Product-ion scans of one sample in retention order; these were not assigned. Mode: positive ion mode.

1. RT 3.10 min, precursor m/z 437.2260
[
191.0772|100
386.2042|89
357.3842|79
209.1140|76
429.7266|76
309.0576|75
340.1900|75
357.3428|75
111.0874|73
435.7009|73
281.0783|71
247.0797|70
279.1130|70
435.2067|70
]

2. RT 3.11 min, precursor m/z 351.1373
[
351.1418|100
310.0837|76
349.1973|43
329.3311|40
268.0554|38
327.1639|37
231.1364|34
349.2225|33
349.1699|31
174.1058|28
313.2108|28
349.2658|28
250.0734|28
318.0800|28
]

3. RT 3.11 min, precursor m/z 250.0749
[
155.0677|100
184.0638|87
233.0832|86
227.0364|81
230.1480|78
250.0783|78
85.9285|75
199.0830|71
187.1115|67
212.0021|67
159.0988|64
219.0968|60
231.1183|59
203.0738|56
]

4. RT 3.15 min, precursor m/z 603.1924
[
267.1482|100
487.1570|94
379.1570|72
494.1846|71
546.1584|71
323.1049|69
429.1491|69
223.0296|66
155.0330|65
460.1389|65
319.1032|63
545.1680|63
241.0475|62
318.3357|57
]

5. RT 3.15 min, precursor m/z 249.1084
[
232.0724|100
213.1222|96
220.1114|94
155.0504|89
191.1598|87
163.1156|83
233.0801|76
167.0666|74
231.1273|74
170.0719|68
151.0394|65
117.0711|63
144.0529|59
161.1262|59
]

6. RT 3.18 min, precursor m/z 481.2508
[
151.0417|100
137.0618|88
179.0381|86
228.0781|81
166.0826|75
266.0776|75
281.1548|75
211.0842|68
251.1287|68
315.1383|68
210.0618|65
225.1120|65
249.0419|64
280.1079|64
]

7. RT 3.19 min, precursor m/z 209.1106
[
149.0645|100
199.1025|67
113.0595|58
207.1017|58
105.0320|54
101.0180|44
121.0627|44
177.0489|41
127.0836|40
207.1412|40
121.9886|36
153.0862|36
151.0662|32
150.1356|29
]

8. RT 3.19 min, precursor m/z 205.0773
[
158.1140|100
132.1044|26
161.1362|25
147.0483|24
187.0922|23
141.0893|22
115.0530|20
145.0627|19
138.0935|15
173.0568|15
160.0970|14
]

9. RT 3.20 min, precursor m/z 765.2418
[
765.2513|100
603.1954|39
172.0448|30
185.0531|30
380.2733|29
269.0955|27
618.1967|25
313.0624|24
625.1393|24
296.0683|23
590.1562|23
295.0964|23
638.2002|22
679.1004|22
]

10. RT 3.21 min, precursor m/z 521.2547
[
521.2610|100
507.5063|28
519.6985|24
325.2796|23
473.1568|23
509.9883|22
219.0981|21
457.0225|21
500.9811|21
149.0619|21
156.9918|20
307.1671|19
321.1254|19
519.1363|19
]

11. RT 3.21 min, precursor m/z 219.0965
[
131.0564|100
129.0725|84
155.0402|73
116.8385|71
126.9848|70
173.0854|70
131.0404|67
163.0391|67
166.0953|63
174.0582|60
207.0293|60
159.0685|59
173.0357|57
189.0902|57
]

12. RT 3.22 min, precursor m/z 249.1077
[
129.0704|100
187.0741|82
204.0745|81
247.1326|75
203.0719|69
174.0654|63
159.0424|62
215.9848|55
133.0977|53
162.1001|52
231.0968|51
233.0768|51
141.0680|48
127.0522|47
]

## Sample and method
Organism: Homo sapiens
Instrument: maXis
Study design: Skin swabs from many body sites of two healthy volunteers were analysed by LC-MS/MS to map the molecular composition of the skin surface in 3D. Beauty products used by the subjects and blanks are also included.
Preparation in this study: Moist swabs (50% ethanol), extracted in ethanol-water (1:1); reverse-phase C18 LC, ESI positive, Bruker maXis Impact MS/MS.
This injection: method: electrospray ionization (positive), C18 reverse phase, maXis Impact; material: skin swab; extract: ethanol-water (1:1); clinical group: healthy
Title: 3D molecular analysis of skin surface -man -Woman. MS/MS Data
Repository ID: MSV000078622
